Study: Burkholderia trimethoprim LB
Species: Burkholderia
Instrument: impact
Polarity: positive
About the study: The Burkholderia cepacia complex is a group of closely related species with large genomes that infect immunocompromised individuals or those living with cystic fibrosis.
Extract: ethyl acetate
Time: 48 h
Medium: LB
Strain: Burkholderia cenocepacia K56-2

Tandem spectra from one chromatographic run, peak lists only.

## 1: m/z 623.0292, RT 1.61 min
strong (>30%): 393.9714 455.9868 475.9945 477.9908 540.0072 558.0171 623.0306

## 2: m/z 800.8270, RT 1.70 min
strong (>30%): 280.0970
medium (5-30%): 281.0995 283.1065 345.0749 410.1541 540.2128 540.7121 541.2153
weak (<5%): 261.1225 282.0941 363.0860 410.6571

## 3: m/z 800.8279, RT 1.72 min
strong (>30%): 280.0968
medium (5-30%): 281.0972 283.1055 345.0751 410.1530 540.2120 540.7126 541.2131
weak (<5%): 261.1252 363.0862 410.6563 605.1901

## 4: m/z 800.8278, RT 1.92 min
strong (>30%): 280.0965
medium (5-30%): 281.0993 410.1542 540.2119 540.7139
weak (<5%): 261.1241 282.0952 283.1058 345.0757 363.0860 410.6563 411.1612 541.2151 605.1950 670.2714 670.7736

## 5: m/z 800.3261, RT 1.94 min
strong (>30%): 280.0968
medium (5-30%): 281.0999 410.1541 540.2117 540.7136 541.2144
weak (<5%): 261.1238 282.0937 283.1054 345.0753 410.6551 411.1579 541.7162 670.2719

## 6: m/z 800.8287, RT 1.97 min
strong (>30%): 280.0966
medium (5-30%): 281.0991 283.1049 410.1546 540.2123 540.7147 541.2155
weak (<5%): 261.1237 282.0939 345.0752 410.6547 411.1571

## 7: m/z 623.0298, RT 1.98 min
strong (>30%): 393.9719 413.9767 477.9880 540.0069 623.0342

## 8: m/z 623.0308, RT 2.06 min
strong (>30%): 393.9703 415.9732 455.9905 477.9879 540.0048 558.0172 623.0323

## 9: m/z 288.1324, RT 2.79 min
strong (>30%): 123.0656 230.1158 245.1030 257.1029 261.0977 275.1136
medium (5-30%): 81.0437 110.0580 187.0971 201.1132 202.1214 229.1083 233.1031 247.1181 258.1104
weak (<5%): 111.0657 130.0646 232.0957

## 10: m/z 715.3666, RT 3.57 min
strong (>30%): 295.0970 313.1078 331.1180 505.2319
medium (5-30%): 84.9590 249.0904 296.0984 314.1099 332.1211 506.2366 523.2449 524.2440

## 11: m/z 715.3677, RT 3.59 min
strong (>30%): 295.0960 313.1070 331.1182 505.2325
medium (5-30%): 84.9587 249.0902 285.1115 296.1005 314.1101 332.1218 506.2356 523.2415 524.2454
weak (<5%): 267.1035

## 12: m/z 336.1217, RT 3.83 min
strong (>30%): 199.1440
medium (5-30%): 84.9592 131.0810 140.0948 157.0974 200.1481 295.0957 313.1071

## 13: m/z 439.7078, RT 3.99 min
strong (>30%): 233.1254
medium (5-30%): 130.0645 158.0590 183.1118 198.0526 211.1436 231.1169 239.0806 248.1269 251.1358 267.1100 283.0759 301.0847 317.1030 335.1441 344.1904

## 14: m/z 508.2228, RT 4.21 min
strong (>30%): 264.1013 267.1103
medium (5-30%): 291.1451 386.1624
weak (<5%): 245.1287

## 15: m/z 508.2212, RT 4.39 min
strong (>30%): 264.1021 267.1099
medium (5-30%): 291.1453
weak (<5%): 245.1272 265.1027 268.1131 283.0769 301.0866 386.1621 386.6640

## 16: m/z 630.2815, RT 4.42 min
strong (>30%): 264.1020
medium (5-30%): 265.1059 386.1625 386.6633
weak (<5%): 245.1288 347.1079 387.1648 388.1727 389.1698 508.2223 508.7251

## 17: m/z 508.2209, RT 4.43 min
strong (>30%): 264.1020 267.1103
medium (5-30%): 245.1288 268.1129 291.1457
weak (<5%): 265.1047 283.0767 301.0854 386.1609 386.6632

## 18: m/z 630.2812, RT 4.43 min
strong (>30%): 264.1019
medium (5-30%): 265.1044 386.1626 386.6629
weak (<5%): 245.1295 387.1649 388.1679 389.1734

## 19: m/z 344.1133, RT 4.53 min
strong (>30%): 139.0838 236.0703 245.0757
medium (5-30%): 130.0644 155.0414 157.0769 199.0860 255.0437 273.0547 291.0639 299.0478 317.0575

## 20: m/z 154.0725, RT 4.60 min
strong (>30%): 70.0642 154.0729
medium (5-30%): 125.0701
weak (<5%): 97.0750 112.0257

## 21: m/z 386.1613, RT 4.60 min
strong (>30%): 264.1012
medium (5-30%): 120.0814 245.1302 265.1044 283.0741 301.0847
weak (<5%): 70.0639 319.0987

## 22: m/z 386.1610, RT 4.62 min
strong (>30%): 264.1014
medium (5-30%): 120.0805 245.1268 283.0758 301.0856 319.0960
weak (<5%): 265.1054

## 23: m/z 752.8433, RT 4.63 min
strong (>30%): 264.1017
medium (5-30%): 265.1046 386.1616 386.6642 508.2224 508.7246
weak (<5%): 266.0985 387.1629 509.2252 630.2805 630.7828

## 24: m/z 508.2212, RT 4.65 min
strong (>30%): 264.1021 267.1102
medium (5-30%): 386.1611
weak (<5%): 245.1283 265.1048 268.1136 283.0761 301.0859 344.0972

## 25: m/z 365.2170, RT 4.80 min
strong (>30%): 199.1438 365.2182
medium (5-30%): 131.0801 140.0934 157.0950 181.1339 200.1482
weak (<5%): 138.1280 156.1378

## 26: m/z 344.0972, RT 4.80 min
strong (>30%): 344.0978
medium (5-30%): 106.9972 139.0837 182.0395 191.0432 196.0929 307.1130 335.0937

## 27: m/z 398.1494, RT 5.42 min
strong (>30%): 182.0491 266.1068 398.1504
medium (5-30%): 194.0494 231.0690 248.0959 267.1089

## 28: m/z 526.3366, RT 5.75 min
strong (>30%): 130.0643 300.1697
medium (5-30%): 131.0675 301.1739
weak (<5%): 227.1761

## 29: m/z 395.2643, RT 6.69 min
strong (>30%): 213.1599 395.2649
medium (5-30%): 140.0945 157.0967 177.1390 179.1551 195.1475 209.1653 211.1799 214.1635 393.2500
weak (<5%): 127.0857 131.0814 139.0859 203.1188

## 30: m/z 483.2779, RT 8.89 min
strong (>30%): 483.2787
medium (5-30%): 95.0333 155.1427 172.1690 182.0421 207.1586 240.2327 251.1723

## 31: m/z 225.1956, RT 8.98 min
strong (>30%): 99.0913 225.1966
medium (5-30%): 82.0643 83.0721 84.0800 85.0754 100.0985 127.0861 144.1373 207.1850 209.2017
weak (<5%): 70.0639 72.0798 101.1066 206.0842 207.0908

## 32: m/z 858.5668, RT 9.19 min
strong (>30%): 312.1599 512.3124 585.3646
medium (5-30%): 313.1631 330.1702 348.1817 384.2054 397.2125 399.2272 513.3152 555.3668 556.3715 586.3680
weak (<5%): 283.1702 313.1198 411.2292 468.2987 587.3687

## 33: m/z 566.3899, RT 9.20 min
strong (>30%): 296.1949
medium (5-30%): 95.0338 157.1461 179.1280 211.1182 223.1421 244.2149 266.1968 297.1984
weak (<5%): 108.0416 122.0577 194.1151 227.2121 245.2177 312.1596 330.1707 512.3137 555.3680

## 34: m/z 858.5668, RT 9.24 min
strong (>30%): 312.1591 330.1696 512.3112 585.3639 586.3668
medium (5-30%): 313.1614 348.1803 384.2039 397.2119 399.2269 411.2278 468.2982 513.3145 555.3666 556.3687
weak (<5%): 283.1681 313.1182 587.3702

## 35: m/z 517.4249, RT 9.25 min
strong (>30%): 198.2216 244.2235
medium (5-30%): 86.0589 157.1458 199.2243 227.2121 245.2277
weak (<5%): 73.0511 100.0761 114.0912 128.1075 145.1226 156.1371 158.1497 189.1351 228.2153 246.0807 274.2116

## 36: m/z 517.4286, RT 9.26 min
strong (>30%): 198.2214 244.2241
medium (5-30%): 86.0598 157.1453 199.2249 227.2119 245.2279
weak (<5%): 73.0510 88.0753 99.0912 100.0755 114.0907 128.1073 156.1387 189.1362 214.1807 246.0805 274.2112

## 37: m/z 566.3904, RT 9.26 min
strong (>30%): 296.1941
medium (5-30%): 157.1458 179.1277 211.1178 223.1414 244.2144 266.1963 297.1973
weak (<5%): 95.0337 108.0413 194.1147 227.2113 245.2172 274.2114 312.1589 330.1699 512.3116 555.3655

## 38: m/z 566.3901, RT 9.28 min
strong (>30%): 244.2143 296.1938
medium (5-30%): 157.1458 179.1277 211.1174 223.1414 266.1964 297.1973 312.1592 555.3661
weak (<5%): 95.0335 108.0415 227.2119 245.2173 274.2129 330.1692 348.1806 512.3110

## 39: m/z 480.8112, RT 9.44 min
strong (>30%): 217.1139 244.2144 313.2032 313.7044 344.2097 414.2065
medium (5-30%): 157.1451 208.1082 212.2002 245.2180 314.2055 322.2094 329.2102 344.7106 345.2114 353.2138 415.2099 432.2172

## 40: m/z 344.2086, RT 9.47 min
strong (>30%): 217.1136 313.2039 313.7060
medium (5-30%): 208.1095 209.0983 212.1981 226.1174 322.2071

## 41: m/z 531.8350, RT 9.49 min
strong (>30%): 395.2330 395.7346 404.2394
medium (5-30%): 396.2365 404.7408 405.2417
weak (<5%): 302.1871 396.7361 397.2321

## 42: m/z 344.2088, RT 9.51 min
strong (>30%): 217.1143 313.2035 313.7045
medium (5-30%): 208.1078 212.2000 314.2048 322.2083 330.1492

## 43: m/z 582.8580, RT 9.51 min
strong (>30%): 395.2332 395.7351 404.2390 582.8589
medium (5-30%): 396.2357 404.7407 405.2423
weak (<5%): 312.1611 376.2612 396.7362 397.2330 405.7439

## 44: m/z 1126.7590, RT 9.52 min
strong (>30%): 376.2597
medium (5-30%): 377.2629 751.5115 752.5143
weak (<5%): 378.2653 394.2707 753.5177

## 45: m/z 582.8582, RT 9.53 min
strong (>30%): 395.2327 395.7345 404.2383 582.8577
medium (5-30%): 396.2358 404.7402 405.2417
weak (<5%): 376.2591 396.7362 397.2321 405.7400 555.3667

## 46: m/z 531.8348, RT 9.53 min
strong (>30%): 395.2330 395.7340 404.2380
medium (5-30%): 396.2353 404.7397 405.2411
weak (<5%): 302.1848 376.2592 396.7363 397.2285 414.2068

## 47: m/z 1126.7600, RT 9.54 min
strong (>30%): 376.2593
medium (5-30%): 377.2626 751.5101 752.5129
weak (<5%): 378.2659 394.2704 753.5165

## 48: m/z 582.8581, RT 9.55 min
strong (>30%): 395.2328 395.7344 404.2386 582.8578
medium (5-30%): 396.2352 404.7398 405.2421
weak (<5%): 376.2590 396.7359 397.2284 555.3636

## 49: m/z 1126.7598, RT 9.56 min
strong (>30%): 376.2593
medium (5-30%): 377.2625 751.5101 752.5137
weak (<5%): 378.2666 394.2708 753.5148

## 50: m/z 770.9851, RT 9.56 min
strong (>30%): 398.2411
medium (5-30%): 376.2592 393.2860 395.2328 399.2442 582.8583 583.3607
weak (<5%): 377.2624 394.2880 395.7346 396.2346 400.2462 404.2379 404.7409 583.8612

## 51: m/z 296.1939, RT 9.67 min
strong (>30%): 179.1279 211.1179 223.1412 266.1966 296.1950
medium (5-30%): 95.0339 108.0416 110.0571 122.0573 136.0728 150.0890 180.1317 194.1152 212.1220 224.1456 234.1823 267.1987
weak (<5%): 109.0482

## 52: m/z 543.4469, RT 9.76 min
strong (>30%): 224.2373 244.2146 270.2427
medium (5-30%): 157.1461 225.2405 227.2130 271.2461
weak (<5%): 73.0513 86.0595 95.0847 100.0755 109.1014 114.0910 123.1161 158.1478 245.2177 274.2115

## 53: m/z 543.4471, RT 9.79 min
strong (>30%): 224.2372 244.2146 270.2428
medium (5-30%): 157.1460 225.2408 227.2124 271.2463
weak (<5%): 73.0513 81.0698 83.0853 86.0594 88.0749 95.0853 100.0753 109.1008 114.0910 245.2173 272.2494

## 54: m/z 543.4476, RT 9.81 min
strong (>30%): 224.2372 244.2143 270.2431
medium (5-30%): 157.1457 225.2404 227.2113 271.2457
weak (<5%): 73.0512 81.0696 86.0592 95.0848 109.1010 114.0906 245.2181

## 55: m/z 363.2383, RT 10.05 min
strong (>30%): 205.1338
medium (5-30%): 177.1390 206.1369 233.1286 318.2180 346.2117 363.2387

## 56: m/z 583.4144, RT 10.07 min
strong (>30%): 179.1278 223.1415 296.1947 310.2104
medium (5-30%): 95.0341 108.0415 122.0577 150.0889 180.1312 194.1146 211.1192 224.1449 266.1964 280.2106 297.1963 311.2137
weak (<5%): 110.0564 212.1221

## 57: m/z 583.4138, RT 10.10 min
strong (>30%): 179.1280 223.1419 296.1948 310.2104
medium (5-30%): 95.0337 108.0424 122.0576 150.0879 211.1181 224.1451 266.1971 280.2132 297.1975 311.2135
weak (<5%): 110.0576 124.0734 309.2035

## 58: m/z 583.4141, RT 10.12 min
strong (>30%): 179.1279 211.1175 223.1418 296.1951 310.2101
medium (5-30%): 95.0336 108.0419 122.0573 150.0889 180.1316 194.1157 224.1452 266.1989 280.2135 297.1978 309.2030 311.2137
weak (<5%): 212.1205

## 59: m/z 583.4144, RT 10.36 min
strong (>30%): 179.1278 223.1419 296.1946 310.2102
medium (5-30%): 95.0336 108.0421 110.0571 122.0572 193.1431 211.1191 225.1336 237.1581 266.1971 280.2118 297.1982 311.2146
weak (<5%): 150.0886

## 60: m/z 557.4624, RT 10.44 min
strong (>30%): 238.2532 244.2141 284.2582
medium (5-30%): 95.0851 157.1458 227.2118 239.2571 245.2177 285.2623
weak (<5%): 81.0694 83.0847 86.0597 109.1007 114.0913 123.1160 189.1350 201.1596 274.2131
